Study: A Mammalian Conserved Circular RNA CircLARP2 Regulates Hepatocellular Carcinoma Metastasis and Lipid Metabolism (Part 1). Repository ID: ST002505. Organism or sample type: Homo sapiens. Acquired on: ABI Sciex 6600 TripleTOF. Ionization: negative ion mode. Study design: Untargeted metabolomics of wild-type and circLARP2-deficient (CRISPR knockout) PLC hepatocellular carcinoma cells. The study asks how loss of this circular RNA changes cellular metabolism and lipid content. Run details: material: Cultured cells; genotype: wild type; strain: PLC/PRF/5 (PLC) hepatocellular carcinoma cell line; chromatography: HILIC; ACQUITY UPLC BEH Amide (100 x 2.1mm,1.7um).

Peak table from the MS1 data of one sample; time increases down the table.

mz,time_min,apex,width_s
197.957,2.91,1.5e3,24
450.297,2.91,1.4e3,4
222.061,2.91,1.2e3,7
901.552,2.91,1.2e3,7
832.520,2.91,1.2e3,5
295.032,2.91,1.1e3,5
883.531,2.92,1.0e4,6
136.891,2.92,3.8e3,36
501.282,2.92,2.9e3,3
312.090,2.92,2.3e3,5
327.138,2.92,2.2e3,12
218.093,2.92,2.1e3,26
386.213,2.92,2.0e3,12
745.499,2.92,2.0e3,8
134.864,2.92,1.7e3,3
206.020,2.92,1.7e3,6
323.104,2.92,1.6e3,9
507.272,2.92,1.6e3,4
542.340,2.92,1.3e3,4
390.143,2.92,1.2e3,4
452.278,2.92,1.2e3,5
497.287,2.92,1.2e3,4
753.537,2.92,1.2e3,7
525.284,2.93,3.5e3,5
502.290,2.93,2.1e3,6
463.304,2.93,2.0e3,9
258.921,2.93,2.0e3,28
528.307,2.93,1.8e3,4
743.544,2.93,1.5e3,9
881.530,2.93,1.5e3,6
317.113,2.93,1.4e3,6
265.148,2.93,1.4e3,16
747.564,2.93,1.3e3,5
229.132,2.93,1.2e3,12
760.515,2.93,1.2e3,10
863.548,2.93,1.2e3,5
248.975,2.93,1.1e3,7
711.507,2.94,9.4e3,6
307.109,2.94,6.2e3,15
909.553,2.94,1.3e3,8
294.089,2.94,1.1e3,7
492.346,2.95,8.1e3,6
307.113,2.95,5.7e3,10
493.344,2.95,2.7e3,5
465.322,2.95,2.4e3,6
335.113,2.95,2.1e3,11
180.033,2.95,1.6e3,31
657.497,2.95,1.5e3,5
645.500,2.95,1.3e3,4
257.112,2.95,1.1e3,7
494.240,2.95,1.1e3,3
234.064,2.97,5.6e3,10
490.331,2.97,1.9e3,7
312.077,2.97,1.7e3,6
540.328,2.97,1.2e3,4
337.122,2.98,4.4e3,9
450.300,2.98,2.1e3,3
317.117,2.98,1.5e3,6
97.004,2.99,6.4e3,6
229.065,2.99,2.7e3,5
401.166,2.99,2.4e3,5
479.153,2.99,2.1e3,7
308.041,2.99,1.4e3,8
248.971,2.99,1.3e3,17
344.016,2.99,1.2e3,6
193.011,2.99,1.1e3,5
198.954,3.01,4.8e3,26
140.009,3.01,3.8e3,7
514.304,3.01,3.8e3,3
417.124,3.01,2.2e3,6
158.058,3.02,2.7e3,6
331.077,3.02,2.0e3,8
164.057,3.02,1.9e3,8
922.605,3.02,1.7e3,6
116.926,3.02,1.2e3,6
894.577,3.04,5.9e3,5
703.541,3.04,1.5e3,8
553.318,3.04,1.4e3,9
315.087,3.04,1.1e3,12
584.348,3.04,1.1e3,5
359.077,3.06,6.6e3,9
119.036,3.06,6.3e3,14
552.308,3.06,4.6e3,5
163.044,3.06,4.3e3,11
528.299,3.06,4.1e3,5
602.300,3.06,2.9e3,4
534.354,3.06,1.8e3,7
328.118,3.07,7.1e3,5
868.558,3.07,3.6e3,5
303.139,3.07,3.6e3,10
522.271,3.07,1.8e3,8
520.256,3.07,1.3e3,5
360.078,3.07,1.3e3,10
237.125,3.07,1.2e3,9
526.292,3.08,8.2e3,5
508.338,3.08,7.7e3,5
501.278,3.08,5.6e3,6
450.297,3.08,3.7e3,4
371.255,3.08,3.5e3,4
582.236,3.08,3.3e3,5
502.292,3.08,3.3e3,8
509.336,3.08,1.9e3,5
408.251,3.08,1.5e3,4
578.300,3.08,1.3e3,5
135.894,3.08,1.2e3,16
220.065,3.11,3.3e3,15
498.264,3.11,2.6e3,3
911.559,3.11,1.3e3,5
318.090,3.12,2.9e3,5
504.308,3.12,2.3e3,10
190.035,3.12,1.2e3,17
494.240,3.13,4.2e3,5
94.924,3.13,3.7e3,21
220.062,3.13,3.3e3,9
154.062,3.13,2.5e3,20
229.133,3.13,2.0e3,5
561.381,3.13,1.5e3,5
528.287,3.16,6.0e3,4
233.101,3.16,1.2e3,8
92.927,3.17,5.4e3,20
584.244,3.17,1.3e3,5
316.078,3.17,1.1e3,4
477.342,3.18,1.5e3,4
558.232,3.18,1.2e3,5
294.135,3.20,5.3e3,6
157.122,3.20,1.2e3,11
409.341,3.21,1.0e4,5
220.099,3.21,6.0e3,8
538.262,3.21,2.3e3,5
277.156,3.21,1.6e3,6
630.384,3.22,6.9e3,3
296.100,3.22,6.3e3,7
250.060,3.22,4.3e3,12
130.888,3.22,3.1e3,18
293.065,3.22,2.8e3,5
262.088,3.22,1.2e3,4
295.062,3.22,1.1e3,5
231.080,3.23,5.0e3,7
197.093,3.23,4.2e3,10
476.278,3.23,1.8e3,4
820.513,3.23,1.7e3,5
332.074,3.23,1.4e3,13
407.327,3.23,1.1e3,5
806.498,3.25,5.5e3,8
747.498,3.25,2.3e3,12
99.926,3.25,1.6e3,28
153.102,3.25,1.1e3,5
452.278,3.26,8.6e3,8
383.324,3.26,3.7e3,6
809.510,3.26,2.6e3,13
757.507,3.26,1.4e3,6
897.557,3.27,9.8e3,5
943.510,3.27,5.3e3,5
941.489,3.27,3.3e3,4
453.278,3.27,2.7e3,6
731.485,3.27,2.7e3,5
895.532,3.27,2.5e3,4
880.753,3.27,2.3e3,3
933.533,3.27,1.5e3,5
381.314,3.27,1.4e3,7
915.597,3.28,6.2e3,3
784.512,3.28,5.6e3,7
810.531,3.28,5.5e3,10
367.126,3.28,4.7e3,5
450.262,3.28,3.9e3,5
941.503,3.28,3.4e3,5
812.549,3.28,3.2e3,5
318.091,3.28,2.6e3,4
882.758,3.28,2.5e3,4
731.478,3.28,2.0e3,5
141.980,3.28,1.8e3,8
368.138,3.28,1.7e3,7
792.515,3.28,1.5e3,11
937.583,3.28,1.4e3,6
947.513,3.28,1.3e3,5
748.503,3.28,1.2e3,10
793.422,3.28,1.1e3,4
596.400,3.29,5.2e3,3
989.520,3.29,2.6e3,5
783.499,3.29,2.0e3,10
703.464,3.29,1.5e3,4
472.286,3.29,1.1e3,7
855.501,3.30,9.4e3,4
151.025,3.30,5.6e3,6
772.514,3.30,2.0e3,8
845.519,3.31,5.7e3,5
917.535,3.31,5.4e3,3
412.281,3.31,2.7e3,3
918.552,3.31,2.4e3,7
916.531,3.31,1.9e3,4
591.347,3.31,1.6e3,4
789.547,3.31,1.5e3,15
921.514,3.31,1.2e3,6
814.556,3.31,1.1e3,16
758.500,3.33,1.0e4,9
831.506,3.33,6.3e3,5
374.174,3.33,1.9e3,8
96.923,3.33,1.5e3,11
699.493,3.33,1.2e3,10
333.069,3.33,1.2e3,3
